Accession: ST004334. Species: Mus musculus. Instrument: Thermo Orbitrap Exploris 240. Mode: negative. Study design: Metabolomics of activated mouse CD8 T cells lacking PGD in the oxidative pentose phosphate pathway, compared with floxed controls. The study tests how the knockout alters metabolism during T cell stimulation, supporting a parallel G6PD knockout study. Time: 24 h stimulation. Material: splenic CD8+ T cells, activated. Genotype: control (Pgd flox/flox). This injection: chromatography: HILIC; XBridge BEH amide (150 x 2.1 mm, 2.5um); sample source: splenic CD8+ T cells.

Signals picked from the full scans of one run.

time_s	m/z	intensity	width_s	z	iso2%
822	96.970	3.9e7	8	1	1
822	191.020	2.5e7	16	1	1
822	111.009	2.9e6	9	-	-
822	292.924	2.6e6	11	-	-
822	481.000	1.1e6	8	1	44
822	425.080	1.0e6	8	1	8
824	194.946	1.0e7	8	1	1
824	505.988	9.4e6	7	1	3
824	78.959	7.2e6	10	-	-
824	176.936	6.9e6	10	-	-
824	184.002	1.5e6	8	1	-
824	263.475	1.5e6	8	2	-
824	426.021	1.5e6	8	1	2
824	667.065	1.3e6	7	1	42
824	603.966	7.8e5	7	1	4
825	96.970	3.6e7	5	1	1
825	78.959	6.9e6	5	-	-
825	196.895	2.1e6	13	-	-
825	259.023	1.4e6	11	1	2
826	78.959	6.2e6	5	-	-
826	89.024	2.8e6	17	-	-
826	338.987	2.6e6	8	1	2
828	482.961	4.3e6	8	1	3
828	402.994	1.1e6	8	1	2
829	481.977	8.6e5	7	1	3
832	111.009	1.0e6	8	-	-
834	96.970	1.3e7	9	-	-
835	254.913	7.8e5	10	-	-
837	89.024	2.6e6	6	-	-
837	94.981	9.6e5	12	-	-
840	111.009	9.2e5	8	-	-
841	242.080	8.9e6	11	1	1
841	168.043	6.0e6	11	1	1
841	280.036	1.2e6	11	1	1
841	141.017	8.4e5	7	-	-
844	96.970	7.6e6	12	-	-
844	89.024	2.4e6	9	-	-
844	94.981	1.0e6	8	-	-
846	111.009	7.9e5	10	-	-
849	78.959	1.1e6	11	-	-
849	94.981	1.1e6	8	-	-
852	89.024	2.3e6	8	-	-
853	174.947	9.0e5	13	-	-
855	89.024	2.0e6	8	-	-
875	156.991	1.1e7	7	1	5
875	89.024	2.1e6	9	-	-
878	114.980	8.6e5	6	-	-
880	96.970	3.1e6	38	-	-
881	156.991	1.7e7	6	1	-
881	236.861	1.4e6	11	-	-
881	194.947	9.5e5	16	-	-
884	141.017	8.9e5	12	-	-
885	89.024	2.4e6	11	-	-
888	94.981	1.3e6	39	1	-
888	194.947	1.0e6	12	1	-
890	114.980	1.4e6	9	-	-
891	89.024	2.3e6	31	-	-
893	156.991	2.4e7	12	1	1
895	236.861	1.7e6	22	1	21
896	114.980	1.5e6	9	-	-
896	158.970	1.4e6	31	1	7
896	141.017	1.2e6	12	-	-
897	294.903	2.0e6	27	1	22
897	310.935	9.5e5	26	1	20
897	192.958	8.7e5	24	-	-
897	334.839	7.4e5	26	1	27
899	156.991	2.5e7	6	1	7
899	252.893	1.4e6	27	-	-
899	392.879	8.4e5	23	1	26
899	254.968	7.5e5	26	-	-
906	99.006	1.8e6	7	-	-
907	236.919	1.0e6	10	1	13
907	220.887	8.0e5	9	-	-
908	278.929	1.6e6	10	1	14
908	181.010	1.0e6	3	-	-
908	178.973	8.2e5	5	-	-
910	220.945	1.3e6	10	-	-
910	204.971	1.0e6	4	-	-
910	238.994	9.7e5	14	1	6
910	360.931	9.4e5	9	1	13
911	142.020	3.4e6	6	-	-
912	262.955	2.8e6	12	1	7
913	278.987	1.3e6	13	1	7
913	178.973	1.1e6	6	-	-
913	302.948	9.7e5	10	1	7
913	176.984	8.3e5	19	-	-
914	142.020	4.7e6	3	-	-
914	181.009	4.4e6	6	-	-
914	344.957	1.8e6	12	1	7
914	384.949	8.0e5	12	1	6
914	141.013	7.7e5	6	-	-
915	204.971	1.7e6	5	1	-
916	320.997	1.6e6	18	1	-
916	426.960	1.4e6	13	1	8
917	360.988	1.7e6	14	-	-
918	402.999	1.3e6	23	1	-
918	442.992	1.1e6	14	1	-
918	508.964	1.1e6	15	1	-
919	141.017	1.6e8	5	1	-
919	246.981	6.8e6	15	-	-
919	181.009	5.9e6	5	-	-
919	352.944	7.7e5	20	1	-
922	141.017	1.9e8	4	-	-
922	223.020	2.1e7	8	-	-
924	181.009	6.6e6	5	-	-
924	119.017	1.1e6	33	-	-
924	485.003	7.6e5	29	-	-
925	142.020	9.6e6	9	-	-
925	127.001	1.7e6	6	-	-
925	179.038	1.1e6	31	1	-
926	181.009	7.0e6	6	-	-
929	127.001	1.6e6	5	1	-
931	96.970	1.4e6	16	-	-
932	181.010	7.0e6	4	-	-
932	127.001	1.8e6	9	-	-
932	227.693	8.2e5	21	-	-
933	141.017	2.8e8	13	-	-
935	223.020	3.7e7	14	-	-
937	142.020	1.3e7	6	-	-
937	99.006	9.7e6	23	-	-
937	141.020	2.5e6	19	-	-
937	305.019	9.8e5	7	1	-
939	606.971	1.1e6	25	-	-
939	802.954	7.8e5	26	-	-
940	411.990	9.4e5	33	-	-
941	844.965	1.5e6	22	-	-
942	263.013	1.2e7	35	-	-
942	680.958	2.4e6	27	-	-
942	778.993	1.1e6	25	1	-
942	428.021	1.1e6	26	1	-
942	647.972	9.9e5	24	1	-
942	565.969	9.5e5	25	-	-
942	493.994	9.5e5	28	1	-
942	553.988	9.5e5	24	1	-
943	99.006	1.0e7	4	1	-
943	591.025	1.2e6	25	1	-
943	797.042	1.1e6	17	1	-
944	141.017	3.2e8	12	1	1
944	305.023	6.9e7	25	1	2
944	387.025	5.5e7	22	1	2
944	223.020	4.4e7	8	1	1
944	345.014	1.8e7	31	-	-
944	410.986	9.1e6	33	-	-
944	181.009	7.5e6	11	-	-
944	509.022	5.0e6	26	1	-
944	586.974	1.9e6	23	2	-
944	696.990	1.6e6	25	1	15
944	594.990	1.1e6	20	1	-
945	469.029	2.8e7	20	1	2
945	551.032	1.4e7	20	1	5
945	427.018	9.9e6	29	-	-
945	492.990	7.8e6	30	-	-
945	574.994	7.6e6	25	1	3
945	633.036	6.3e6	18	1	6
945	739.001	3.8e6	20	1	-
945	715.039	2.9e6	16	-	-
945	821.004	2.3e6	19	1	-
945	614.986	2.0e6	29	1	-
945	627.976	2.0e6	21	-	-
945	96.970	1.7e6	4	-	-
945	668.978	1.6e6	20	1	-
945	545.972	1.4e6	24	-	-
945	709.980	1.4e6	16	-	-
945	202.079	1.3e6	26	-	-
945	926.968	1.2e6	20	1	10
945	721.960	8.4e5	21	2	-
945	504.971	8.2e5	27	1	-
945	264.016	7.9e5	35	1	-
946	99.006	1.1e7	5	1	-
946	656.997	5.7e6	22	1	3
946	141.014	2.6e6	23	-	-
946	762.962	1.9e6	25	1	-
946	903.007	1.3e6	18	1	9
946	178.973	1.2e6	31	-	-
946	387.019	1.2e6	13	-	-
946	141.022	9.6e5	10	-	-
946	750.981	8.9e5	18	2	-
946	985.010	7.4e5	16	-	-
946	181.010	7.5e6	8	-	-
946	141.021	2.1e6	7	-	-
946	346.017	1.6e6	31	-	-
947	532.983	2.3e6	33	-	-
947	227.691	9.7e5	9	-	-
947	639.957	9.0e5	25	-	-
947	446.963	7.7e5	22	1	-
948	141.017	2.9e8	4	1	-
948	99.006	1.0e7	5	-	-
948	450.979	2.3e6	36	1	-
948	598.955	1.7e6	31	1	-
949	328.985	6.1e6	38	-	-
949	516.951	1.2e6	35	1	-
950	96.970	3.1e6	5	-	-
950	368.975	2.6e6	38	-	-
950	282.958	1.8e6	33	-	-
950	364.959	1.2e6	26	1	-
951	99.006	1.0e7	3	-	-
951	246.981	7.5e6	26	1	1
951	286.974	2.4e6	7	1	-
951	352.944	1.2e6	6	1	-
951	260.976	1.1e6	17	1	-
951	434.948	1.0e6	6	1	-
952	204.971	2.6e6	6	1	-
952	178.973	2.1e6	8	-	-
952	94.981	1.3e6	4	-	-
952	89.024	1.2e6	4	-	-
953	99.006	7.4e6	5	-	-
953	270.943	1.2e6	5	-	-
953	188.939	7.4e5	4	-	-
955	96.970	4.7e6	6	-	-
955	99.006	3.7e6	4	-	-
956	94.981	1.0e6	4	-	-
958	96.970	4.5e6	5	-	-
959	94.981	1.1e6	5	-	-
963	94.981	1.1e6	5	-	-
964	96.970	4.0e6	7	-	-
966	96.970	3.8e6	5	-	-
971	96.970	3.2e6	12	-	-
978	141.017	3.4e6	14	-	-
979	94.981	1.3e6	15	-	-
981	131.083	4.9e6	9	1	-
981	96.970	3.2e6	13	-	-
982	89.024	1.2e6	9	-	-
991	96.970	2.1e6	6	-	-
996	94.981	1.0e6	18	-	-
999	96.970	1.9e6	15	-	-
1001	89.024	8.5e5	23	-	-
1004	172.958	9.2e5	23	-	-
1010	96.970	1.5e6	7	-	-
1010	94.981	9.2e5	9	-	-
1019	141.017	1.4e6	15	-	-
1019	191.020	8.2e5	23	-	-
1023	173.104	2.0e6	6	1	-
1027	94.981	1.3e6	32	-	-
1028	172.958	1.3e6	25	-	-
1030	141.017	1.3e6	6	-	-
1033	89.024	9.7e5	13	-	-
1043	96.970	1.6e6	7	-	-
1043	141.017	1.2e6	25	-	-
1044	191.020	1.1e6	25	-	-
1047	94.981	1.2e6	30	-	-
1050	89.025	9.4e5	9	-	-
1051	191.020	1.3e6	7	-	-
1056	96.970	1.7e6	6	-	-
1057	89.024	9.8e5	15	-	-
1059	96.970	1.8e6	6	-	-
1064	96.970	1.8e6	10	-	-
1067	191.020	1.5e6	16	-	-
1067	194.906	1.0e6	62	-	-
1068	141.017	9.9e5	20	-	-
1070	96.970	1.8e6	7	-	-
1070	89.025	8.6e5	7	-	-
1074	89.024	9.5e5	7	-	-
1074	94.981	8.7e5	7	-	-
1077	191.020	1.5e6	10	1	1
1077	194.906	1.0e6	10	-	-
1079	96.970	1.8e6	14	-	-
1079	174.947	1.2e6	35	-	-
1086	94.981	9.5e5	12	-	-
1086	89.024	7.5e5	48	-	-
1089	89.024	7.7e5	9	-	-
1091	96.970	1.9e6	16	-	-
1093	191.020	1.5e6	21	-	-
1100	96.970	1.7e6	7	-	-
1104	96.970	1.8e6	12	-	-
1104	194.906	1.1e6	71	-	-
1120	96.970	1.7e6	31	-	-
1125	94.981	1.1e6	56	-	-
1127	174.947	1.6e6	78	-	-
1131	89.025	9.1e5	9	-	-
1134	89.024	8.1e5	9	-	-
1136	96.970	1.5e6	11	-	-
1147	96.970	1.5e6	17	-	-
1166	94.981	1.1e6	7	-	-
1167	96.970	1.3e6	13	-	-
1169	174.947	1.6e6	18	-	-
1169	94.981	1.1e6	13	-	-
1169	194.906	9.9e5	18	-	-
1171	234.914	9.5e5	98	-	-
1179	94.981	9.9e5	7	-	-
1184	234.914	9.7e5	11	-	-
1193	172.958	7.4e5	13	-	-
